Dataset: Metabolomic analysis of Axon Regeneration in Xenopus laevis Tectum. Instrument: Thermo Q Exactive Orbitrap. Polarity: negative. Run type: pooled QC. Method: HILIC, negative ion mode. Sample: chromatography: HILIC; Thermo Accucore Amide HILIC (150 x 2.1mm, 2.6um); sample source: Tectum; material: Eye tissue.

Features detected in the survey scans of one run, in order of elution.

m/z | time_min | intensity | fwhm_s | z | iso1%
422.2309 | 3.26 | 1.7e4 | 8 | - | -
103.0138 | 3.26 | 1.6e4 | 5 | - | -
157.8704 | 3.26 | 1.4e4 | 10 | - | -
850.5617 | 3.26 | 1.3e4 | 7 | - | -
307.9612 | 3.26 | 1.3e4 | 7 | - | -
138.0048 | 3.26 | 1.2e4 | 5 | - | -
263.1154 | 3.26 | 1.2e4 | 10 | - | -
209.0615 | 3.26 | 1.1e4 | 8 | - | -
188.9995 | 3.26 | 1.1e4 | 9 | - | -
254.0804 | 3.26 | 1.1e4 | 7 | - | -
119.9929 | 3.26 | 1.0e4 | 10 | - | -
160.8387 | 3.26 | 9.8e3 | 13 | - | -
252.1090 | 3.26 | 9.5e3 | 7 | - | -
318.0876 | 3.26 | 9.3e3 | 5 | - | -
276.0993 | 3.26 | 8.8e3 | 8 | - | -
433.2364 | 3.26 | 8.5e3 | 15 | - | -
232.9319 | 3.26 | 8.3e3 | 10 | - | -
236.0808 | 3.26 | 8.2e3 | 7 | - | -
152.0225 | 3.26 | 7.7e3 | 7 | - | -
238.0931 | 3.26 | 6.5e3 | 27 | - | -
248.9249 | 3.26 | 5.5e3 | 8 | - | -
302.0288 | 3.26 | 4.7e3 | 7 | - | -
112.9969 | 3.26 | 4.6e3 | 10 | - | -
281.0994 | 3.26 | 4.5e3 | 17 | - | -
226.1350 | 3.26 | 4.4e3 | 10 | - | -
272.0625 | 3.26 | 4.3e3 | 20 | - | -
160.0068 | 3.26 | 4.2e3 | 12 | - | -
173.0846 | 3.27 | 1.8e5 | 10 | - | -
246.1250 | 3.27 | 7.8e4 | 10 | 1 | 15
123.9011 | 3.27 | 7.7e4 | 10 | - | -
156.0560 | 3.27 | 6.1e4 | 10 | - | -
245.9475 | 3.27 | 4.3e4 | 7 | - | -
138.8593 | 3.27 | 3.6e4 | 16 | - | -
185.0218 | 3.27 | 2.8e4 | 7 | - | -
264.1358 | 3.27 | 2.0e4 | 4 | - | -
268.1824 | 3.27 | 1.1e4 | 6 | - | -
242.1663 | 3.27 | 6.6e3 | 9 | - | -
117.0196 | 3.27 | 6.1e3 | 12 | - | -
263.0388 | 3.27 | 5.3e3 | 9 | - | -
91.8757 | 3.27 | 5.0e3 | 14 | - | -
178.9767 | 3.29 | 8.3e4 | 4 | - | -
789.4897 | 3.29 | 1.2e4 | 15 | - | -
87.7203 | 3.29 | 1.1e4 | 5 | - | -
87.7223 | 3.29 | 9.9e3 | 7 | - | -
992.7060 | 3.29 | 6.0e3 | 10 | - | -
215.1319 | 3.29 | 4.8e3 | 13 | - | -
794.5485 | 3.31 | 4.1e3 | 8 | - | -
193.8151 | 3.33 | 6.3e4 | 4 | - | -
789.4752 | 3.33 | 7.4e3 | 12 | - | -
90.9932 | 3.36 | 2.4e4 | 5 | - | -
68.9945 | 3.38 | 4.4e4 | 4 | - | -
362.9702 | 3.38 | 4.1e3 | 7 | - | -
82.9707 | 3.40 | 1.6e5 | 10 | - | -
84.9500 | 3.40 | 1.5e5 | 6 | - | -
190.9280 | 3.40 | 8.8e4 | 5 | - | -
107.9928 | 3.40 | 6.8e4 | 8 | - | -
234.9877 | 3.40 | 4.1e4 | 6 | - | -
187.0024 | 3.40 | 2.5e4 | 5 | - | -
185.0218 | 3.40 | 1.8e4 | 8 | - | -
236.9847 | 3.40 | 1.5e4 | 6 | - | -
325.1848 | 3.40 | 1.2e4 | 8 | - | -
281.9689 | 3.40 | 1.1e4 | 10 | - | -
119.9929 | 3.40 | 1.1e4 | 9 | - | -
111.0189 | 3.40 | 7.2e3 | 7 | - | -
851.5648 | 3.40 | 6.5e3 | 8 | - | -
121.0132 | 3.40 | 6.2e3 | 12 | - | -
159.0653 | 3.40 | 5.3e3 | 4 | - | -
245.9891 | 3.40 | 4.2e3 | 13 | - | -
173.0845 | 3.41 | 1.6e5 | 8 | - | -
193.8152 | 3.41 | 1.4e5 | 6 | - | -
172.0843 | 3.41 | 9.6e4 | 4 | - | -
156.0560 | 3.41 | 5.8e4 | 6 | - | -
138.8593 | 3.41 | 5.3e4 | 5 | - | -
228.9941 | 3.41 | 2.9e4 | 6 | - | -
219.0907 | 3.41 | 2.7e4 | 8 | - | -
157.8718 | 3.41 | 2.6e4 | 7 | - | -
118.0136 | 3.41 | 2.4e4 | 7 | - | -
345.1839 | 3.41 | 2.2e4 | 6 | - | -
293.0897 | 3.41 | 1.8e4 | 6 | - | -
209.8336 | 3.41 | 1.7e4 | 8 | - | -
259.9633 | 3.41 | 1.7e4 | 7 | - | -
221.8524 | 3.41 | 1.7e4 | 8 | - | -
305.9637 | 3.41 | 1.5e4 | 6 | - | -
267.9533 | 3.41 | 1.5e4 | 6 | - | -
172.1000 | 3.41 | 1.5e4 | 5 | - | -
129.9749 | 3.41 | 1.4e4 | 6 | - | -
261.1442 | 3.41 | 1.4e4 | 8 | - | -
103.0026 | 3.41 | 1.4e4 | 8 | - | -
219.8553 | 3.41 | 1.3e4 | 10 | - | -
197.8125 | 3.41 | 1.3e4 | 13 | - | -
142.8958 | 3.41 | 1.3e4 | 6 | - | -
172.0757 | 3.41 | 1.2e4 | 7 | - | -
789.4675 | 3.41 | 1.1e4 | 6 | - | -
144.8939 | 3.41 | 7.5e3 | 9 | - | -
137.0054 | 3.41 | 5.8e3 | 10 | - | -
826.5615 | 3.41 | 5.8e3 | 8 | - | -
87.7155 | 3.41 | 5.7e3 | 13 | - | -
187.0188 | 3.41 | 4.9e3 | 20 | - | -
302.0651 | 3.41 | 4.7e3 | 8 | - | -
187.1003 | 3.41 | 4.3e3 | 4 | - | -
178.9768 | 3.43 | 1.3e5 | 4 | - | -
162.9817 | 3.43 | 1.1e5 | 6 | - | -
68.9945 | 3.43 | 7.0e4 | 4 | - | -
352.0731 | 3.43 | 2.4e4 | 4 | - | -
112.9824 | 3.43 | 2.3e4 | 7 | - | -
126.9349 | 3.43 | 2.2e4 | 15 | - | -
208.9876 | 3.43 | 1.2e4 | 7 | - | -
789.4554 | 3.43 | 9.1e3 | 12 | - | -
87.7197 | 3.43 | 8.4e3 | 8 | - | -
148.9518 | 3.43 | 8.1e3 | 4 | - | -
259.0012 | 3.43 | 8.0e3 | 8 | - | -
802.5620 | 3.43 | 5.0e3 | 14 | - | -
84.9500 | 3.45 | 2.0e5 | 3 | - | -
105.0182 | 3.45 | 1.9e5 | 8 | - | -
128.9587 | 3.45 | 6.9e4 | 7 | - | -
130.9557 | 3.45 | 1.4e4 | 9 | - | -
102.9557 | 3.45 | 1.3e4 | 9 | - | -
265.1483 | 3.45 | 7.9e3 | 23 | - | -
149.0097 | 3.45 | 6.2e3 | 7 | - | -
150.0023 | 3.45 | 5.5e3 | 6 | - | -
635.7988 | 3.45 | 4.3e3 | 8 | - | -
190.9280 | 3.54 | 1.3e5 | 9 | - | -
193.8151 | 3.54 | 8.6e4 | 5 | - | -
137.0082 | 3.54 | 6.1e4 | 4 | - | -
186.0014 | 3.54 | 3.8e4 | 5 | - | -
189.8576 | 3.54 | 3.6e4 | 6 | - | -
180.8990 | 3.54 | 3.2e4 | 7 | - | -
128.9586 | 3.54 | 2.9e4 | 5 | - | -
91.8757 | 3.54 | 5.7e3 | 6 | - | -
94.0101 | 3.54 | 5.1e3 | 6 | - | -
178.9768 | 3.55 | 1.3e5 | 5 | - | -
172.0834 | 3.55 | 1.1e5 | 5 | - | -
164.8354 | 3.55 | 1.0e5 | 7 | - | -
352.0730 | 3.55 | 3.4e4 | 4 | - | -
134.0463 | 3.55 | 3.2e4 | 6 | - | -
336.0782 | 3.55 | 2.2e4 | 4 | - | -
84.9894 | 3.55 | 1.3e4 | 5 | - | -
224.9827 | 3.55 | 1.2e4 | 6 | - | -
180.9888 | 3.55 | 4.9e3 | 7 | - | -
172.1115 | 3.57 | 2.3e4 | 8 | - | -
215.8684 | 3.57 | 4.4e3 | 8 | - | -
112.9870 | 3.62 | 8.1e3 | 13 | - | -
311.1693 | 3.64 | 1.3e4 | 7 | - | -
138.8593 | 3.66 | 2.2e5 | 4 | - | -
205.8395 | 3.66 | 2.2e5 | 4 | - | -
260.1409 | 3.66 | 2.1e5 | 4 | - | -
225.7958 | 3.66 | 2.1e5 | 4 | 1 | 5
207.8366 | 3.66 | 2.0e5 | 4 | - | -
246.1251 | 3.66 | 2.0e5 | 4 | - | -
212.9790 | 3.66 | 1.2e5 | 4 | - | -
158.8461 | 3.66 | 1.2e5 | 4 | - | -
157.8719 | 3.66 | 1.2e5 | 4 | - | -
391.1897 | 3.66 | 1.1e5 | 4 | - | -
231.9318 | 3.66 | 1.1e5 | 4 | - | -
165.0006 | 3.66 | 1.1e5 | 5 | - | -
176.8169 | 3.66 | 1.0e5 | 4 | - | -
178.8150 | 3.66 | 9.6e4 | 4 | - | -
170.8703 | 3.66 | 9.0e4 | 4 | - | -
146.9379 | 3.66 | 8.6e4 | 5 | - | -
134.0464 | 3.66 | 8.6e4 | 4 | - | -
219.0908 | 3.66 | 8.2e4 | 5 | - | -
209.8336 | 3.66 | 8.2e4 | 4 | - | -
180.8991 | 3.66 | 8.1e4 | 5 | - | -
259.8167 | 3.66 | 8.0e4 | 4 | - | -
264.1359 | 3.66 | 7.9e4 | 4 | - | -
245.9476 | 3.66 | 7.9e4 | 5 | - | -
244.9857 | 3.66 | 6.4e4 | 4 | - | -
228.9942 | 3.66 | 6.2e4 | 4 | - | -
203.7989 | 3.66 | 6.2e4 | 4 | - | -
172.8673 | 3.66 | 6.1e4 | 4 | - | -
381.1609 | 3.66 | 6.1e4 | 4 | - | -
159.8688 | 3.66 | 5.6e4 | 5 | - | -
157.8705 | 3.66 | 5.6e4 | 5 | - | -
139.0012 | 3.66 | 5.3e4 | 5 | - | -
126.9350 | 3.66 | 4.9e4 | 4 | - | -
180.9727 | 3.66 | 4.8e4 | 5 | - | -
206.0127 | 3.66 | 4.4e4 | 4 | - | -
328.1286 | 3.66 | 4.2e4 | 4 | - | -
293.0899 | 3.66 | 3.7e4 | 5 | - | -
194.9884 | 3.66 | 3.5e4 | 5 | - | -
241.7582 | 3.66 | 3.4e4 | 6 | - | -
250.1119 | 3.66 | 3.4e4 | 5 | - | -
110.9990 | 3.66 | 3.3e4 | 5 | - | -
236.0961 | 3.66 | 3.0e4 | 5 | - | -
243.7555 | 3.66 | 2.9e4 | 6 | - | -
256.8223 | 3.66 | 2.9e4 | 10 | - | -
239.7606 | 3.66 | 2.8e4 | 6 | - | -
267.9533 | 3.66 | 2.6e4 | 7 | - | -
284.0815 | 3.66 | 2.5e4 | 3 | - | -
129.9749 | 3.66 | 2.5e4 | 6 | - | -
131.0355 | 3.66 | 2.4e4 | 5 | - | -
263.1156 | 3.66 | 2.2e4 | 3 | - | -
129.0184 | 3.66 | 2.0e4 | 5 | - | -
209.0615 | 3.66 | 2.0e4 | 3 | - | -
268.0766 | 3.66 | 1.8e4 | 6 | - | -
258.8194 | 3.66 | 1.7e4 | 6 | - | -
218.8171 | 3.66 | 1.7e4 | 6 | - | -
270.0657 | 3.66 | 1.6e4 | 5 | - | -
321.1034 | 3.66 | 1.5e4 | 3 | - | -
177.8443 | 3.66 | 1.5e4 | 3 | - | -
161.0713 | 3.66 | 1.3e4 | 5 | - | -
171.0072 | 3.66 | 1.3e4 | 6 | - | -
165.9988 | 3.66 | 1.3e4 | 7 | - | -
277.1310 | 3.66 | 1.2e4 | 9 | - | -
82.9707 | 3.68 | 2.1e5 | 5 | - | -
125.8981 | 3.68 | 8.7e4 | 6 | - | -
84.0079 | 3.68 | 7.9e4 | 4 | - | -
155.9698 | 3.68 | 6.3e4 | 5 | - | -
107.9928 | 3.68 | 5.3e4 | 4 | - | -
287.1519 | 3.68 | 4.6e4 | 5 | - | -
222.8298 | 3.68 | 3.5e4 | 5 | - | -
144.8938 | 3.68 | 2.8e4 | 10 | - | -
157.9669 | 3.68 | 2.8e4 | 6 | - | -
805.5809 | 3.68 | 1.8e4 | 8 | - | -
179.8398 | 3.68 | 1.7e4 | 5 | - | -
197.0313 | 3.68 | 1.7e4 | 6 | - | -
145.9408 | 3.68 | 1.6e4 | 7 | - | -
128.0344 | 3.68 | 1.4e4 | 6 | - | -
102.9557 | 3.68 | 1.1e4 | 6 | - | -
265.1484 | 3.68 | 1.1e4 | 6 | - | -
137.0906 | 3.68 | 8.9e3 | 6 | - | -
70.6357 | 3.68 | 7.5e3 | 6 | - | -
212.9790 | 3.76 | 2.2e5 | 4 | - | -
157.8717 | 3.76 | 2.1e5 | 4 | - | -
135.9701 | 3.76 | 1.6e5 | 4 | - | -
264.1358 | 3.76 | 1.5e5 | 4 | - | -
165.0005 | 3.76 | 1.5e5 | 4 | - | -
345.1837 | 3.76 | 1.5e5 | 6 | - | -
135.0749 | 3.76 | 1.4e5 | 5 | - | -
178.8149 | 3.76 | 1.3e5 | 4 | - | -
228.9940 | 3.76 | 1.3e5 | 4 | - | -
176.8168 | 3.76 | 1.1e5 | 5 | - | -
203.7988 | 3.76 | 1.0e5 | 8 | - | -
221.8524 | 3.76 | 9.8e4 | 3 | - | -
157.8703 | 3.76 | 9.2e4 | 4 | - | -
305.9636 | 3.76 | 9.0e4 | 4 | - | -
159.8687 | 3.76 | 8.6e4 | 4 | - | -
127.8963 | 3.76 | 8.0e4 | 5 | - | -
314.1129 | 3.76 | 7.2e4 | 8 | - | -
172.8673 | 3.76 | 6.8e4 | 4 | - | -
119.9928 | 3.76 | 6.7e4 | 6 | - | -
161.8418 | 3.76 | 6.3e4 | 12 | - | -
191.8546 | 3.76 | 6.2e4 | 4 | - | -
219.8552 | 3.76 | 4.8e4 | 6 | - | -
294.9826 | 3.76 | 4.3e4 | 4 | - | -
336.0782 | 3.76 | 4.2e4 | 6 | - | -
344.9795 | 3.76 | 3.9e4 | 10 | - | -
180.8123 | 3.76 | 3.7e4 | 5 | - | -
157.8624 | 3.76 | 3.5e4 | 6 | - | -
114.9888 | 3.76 | 3.0e4 | 9 | - | -
153.9915 | 3.76 | 2.8e4 | 8 | - | -
203.8442 | 3.76 | 2.3e4 | 10 | - | -
391.1894 | 3.87 | 1.8e5 | 8 | - | -
588.3316 | 3.87 | 1.8e5 | 9 | - | -
126.9349 | 3.87 | 1.2e5 | 72 | - | -
245.9475 | 3.87 | 1.1e5 | 6 | - | -
776.5461 | 3.87 | 1.0e5 | 16 | - | -
206.0125 | 3.87 | 8.7e4 | 14 | - | -
209.8335 | 3.87 | 8.2e4 | 10 | - | -
777.5499 | 3.87 | 8.2e4 | 7 | - | -
176.8167 | 3.88 | 1.3e5 | 18 | - | -
878.4989 | 3.88 | 1.2e5 | 17 | - | -
264.1357 | 3.88 | 9.2e4 | 17 | - | -
125.8981 | 3.88 | 8.5e4 | 21 | - | -
158.0815 | 3.88 | 8.2e4 | 12 | - | -
586.3158 | 3.88 | 7.2e4 | 12 | - | -
478.2944 | 3.88 | 6.5e4 | 9 | - | -
172.0823 | 3.90 | 2.0e5 | 17 | - | -
92.9736 | 3.90 | 1.9e5 | 66 | - | -
421.2271 | 3.90 | 1.5e5 | 7 | - | -
498.2633 | 3.90 | 1.5e5 | 8 | - | -
231.9316 | 3.90 | 1.3e5 | 15 | - | -
87.7174 | 3.90 | 1.3e5 | 16 | - | -
118.0135 | 3.90 | 1.1e5 | 13 | - | -
789.4411 | 3.90 | 8.8e4 | 10 | - | -
155.9697 | 3.90 | 8.7e4 | 17 | - | -
804.5776 | 3.90 | 8.7e4 | 21 | - | -
181.0361 | 3.92 | 1.7e5 | 20 | - | -
157.8717 | 3.92 | 1.5e5 | 17 | - | -
293.1764 | 3.92 | 1.2e5 | 8 | - | -
87.7156 | 3.92 | 1.1e5 | 14 | - | -
195.0506 | 3.92 | 9.8e4 | 9 | - | -
87.7168 | 3.92 | 8.9e4 | 8 | - | -
128.9320 | 3.92 | 8.4e4 | 35 | - | -
107.0224 | 3.92 | 7.4e4 | 10 | - | -
142.8958 | 3.92 | 6.8e4 | 18 | - | -
194.9238 | 3.92 | 5.9e4 | 12 | - | -
441.4443 | 3.92 | 4.8e4 | 12 | - | -
111.0189 | 3.94 | 1.4e5 | 67 | - | -
128.0343 | 3.94 | 1.4e5 | 9 | - | -
116.0343 | 3.94 | 1.4e5 | 21 | - | -
87.7194 | 3.94 | 1.3e5 | 22 | - | -
159.0656 | 3.94 | 1.1e5 | 35 | - | -
193.0349 | 3.94 | 7.8e4 | 9 | - | -
567.3504 | 3.95 | 2.1e5 | 17 | - | -
539.3191 | 3.95 | 1.5e5 | 16 | - | -
87.7200 | 3.95 | 1.2e5 | 32 | - | -
180.0522 | 3.95 | 6.6e4 | 12 | - | -
70.6077 | 3.95 | 4.0e4 | 17 | - | -
244.9855 | 3.97 | 1.5e5 | 21 | - | -
90.5176 | 3.97 | 1.2e5 | 23 | - | -
789.4559 | 3.97 | 1.1e5 | 28 | - | -
90.9776 | 3.99 | 1.2e5 | 21 | - | -
191.8546 | 3.99 | 9.3e4 | 13 | - | -
126.0299 | 3.99 | 6.1e4 | 5 | - | -
90.9902 | 4.01 | 1.6e5 | 18 | - | -
789.4733 | 4.01 | 1.1e5 | 18 | - | -
220.0992 | 4.01 | 8.4e4 | 14 | - | -
187.1065 | 4.02 | 1.9e5 | 19 | - | -
192.9284 | 4.02 | 1.6e5 | 18 | - | -
173.0937 | 4.02 | 1.2e5 | 9 | - | -
201.1223 | 4.04 | 1.7e5 | 19 | - | -
188.9327 | 4.04 | 1.2e5 | 60 | - | -
160.0222 | 4.04 | 9.7e4 | 25 | - | -
87.7185 | 4.04 | 7.3e4 | 16 | - | -
135.0290 | 4.06 | 1.9e5 | 25 | - | -
177.8649 | 4.06 | 1.1e5 | 19 | - | -
68.9945 | 4.08 | 1.8e5 | 20 | - | -
90.9639 | 4.08 | 7.7e4 | 18 | - | -
123.9011 | 4.09 | 2.2e5 | 10 | - | -
212.9789 | 4.09 | 1.6e5 | 36 | - | -
165.0005 | 4.09 | 1.5e5 | 31 | - | -
91.0720 | 4.09 | 1.4e5 | 30 | - | -
135.9701 | 4.09 | 1.1e5 | 20 | - | -
162.8401 | 4.09 | 1.1e5 | 12 | - | -
267.0738 | 4.09 | 9.5e4 | 12 | - | -
328.1283 | 4.09 | 9.3e4 | 9 | - | -
214.8797 | 4.09 | 7.2e4 | 7 | - | -
247.1283 | 4.09 | 6.8e4 | 23 | - | -
194.9882 | 4.09 | 6.3e4 | 20 | - | -
157.0500 | 4.11 | 6.9e4 | 9 | - | -
129.9934 | 4.11 | 4.6e4 | 8 | - | -
117.0546 | 4.13 | 9.9e4 | 31 | - | -
137.0906 | 4.13 | 8.4e4 | 21 | - | -
249.9421 | 4.13 | 7.7e4 | 23 | - | -
173.0814 | 4.13 | 5.5e4 | 14 | - | -
91.4914 | 4.15 | 8.1e4 | 13 | - | -
146.0450 | 4.15 | 7.5e4 | 10 | - | -
121.0285 | 4.16 | 1.7e5 | 23 | - | -
87.0075 | 4.18 | 1.9e5 | 70 | - | -
156.0558 | 4.18 | 1.7e5 | 10 | - | -
192.0509 | 4.18 | 1.3e5 | 45 | - | -
161.0713 | 4.18 | 8.4e4 | 43 | - | -
127.0139 | 4.18 | 8.4e4 | 10 | - | -
73.9694 | 4.18 | 3.7e4 | 12 | - | -
158.9778 | 4.20 | 1.4e5 | 19 | - | -
198.8393 | 4.20 | 1.1e5 | 18 | - | -
196.0723 | 4.20 | 9.6e4 | 29 | - | -
421.2271 | 4.20 | 6.9e4 | 9 | - | -
101.0232 | 4.20 | 5.9e4 | 6 | - | -
180.0521 | 4.20 | 4.9e4 | 9 | - | -
187.0970 | 4.22 | 1.3e5 | 38 | - | -
87.7196 | 4.22 | 9.3e4 | 20 | - | -
162.0860 | 4.22 | 7.6e4 | 15 | - | -
158.0815 | 4.22 | 6.8e4 | 18 | - | -
193.0349 | 4.22 | 5.9e4 | 7 | - | -
131.0340 | 4.23 | 1.5e5 | 55 | - | -
196.8423 | 4.23 | 1.1e5 | 21 | - | -
131.0704 | 4.23 | 5.3e4 | 18 | - | -
90.9329 | 4.25 | 1.1e5 | 17 | - | -
178.8334 | 4.25 | 8.4e4 | 46 | - | -
258.8192 | 4.25 | 7.5e4 | 49 | - | -
144.9909 | 4.29 | 9.4e4 | 63 | - | -
87.7176 | 4.29 | 8.6e4 | 10 | - | -
159.8444 | 4.30 | 1.3e5 | 10 | - | -
136.9089 | 4.30 | 8.3e4 | 10 | - | -
80.9749 | 4.30 | 6.1e4 | 5 | - | -
94.0101 | 4.32 | 1.7e5 | 65 | - | -
215.8683 | 4.32 | 1.5e5 | 17 | - | -
253.8270 | 4.32 | 9.6e4 | 43 | - | -
179.9022 | 4.32 | 9.2e4 | 17 | - | -
138.9794 | 4.32 | 9.2e4 | 43 | - | -
182.8962 | 4.32 | 8.8e4 | 12 | - | -
311.9752 | 4.32 | 6.2e4 | 6 | - | -
163.8462 | 4.34 | 2.0e5 | 8 | - | -
250.1118 | 4.34 | 2.0e5 | 18 | - | -
236.0960 | 4.34 | 1.9e5 | 13 | - | -
181.8369 | 4.34 | 1.6e5 | 34 | - | -
179.8414 | 4.34 | 1.4e5 | 27 | - | -
157.8623 | 4.34 | 1.4e5 | 10 | - | -
222.0802 | 4.34 | 1.3e5 | 22 | - | -
211.8306 | 4.34 | 1.2e5 | 14 | - | -
228.9941 | 4.34 | 1.1e5 | 10 | - | -
217.8654 | 4.34 | 1.1e5 | 17 | - | -
209.0614 | 4.34 | 9.3e4 | 9 | - | -
217.8600 | 4.34 | 6.4e4 | 9 | - | -
165.8432 | 4.34 | 5.7e4 | 9 | - | -
87.7204 | 4.36 | 1.1e5 | 30 | - | -
166.0615 | 4.36 | 6.8e4 | 19 | - | -
181.0808 | 4.37 | 9.8e4 | 67 | - | -
112.9982 | 4.37 | 8.1e4 | 9 | - | -
125.0234 | 4.37 | 8.0e4 | 55 | - | -
126.9794 | 4.39 | 1.5e5 | 22 | - | -
208.8370 | 4.39 | 8.8e4 | 13 | - | -
91.0203 | 4.41 | 1.6e5 | 27 | - | -
194.9238 | 4.41 | 6.0e4 | 10 | - | -
172.0914 | 4.43 | 2.2e5 | 14 | - | -
569.2722 | 4.43 | 9.9e4 | 13 | - | -
130.0136 | 4.44 | 1.4e5 | 40 | - | -
81.9770 | 4.44 | 1.2e5 | 22 | - | -
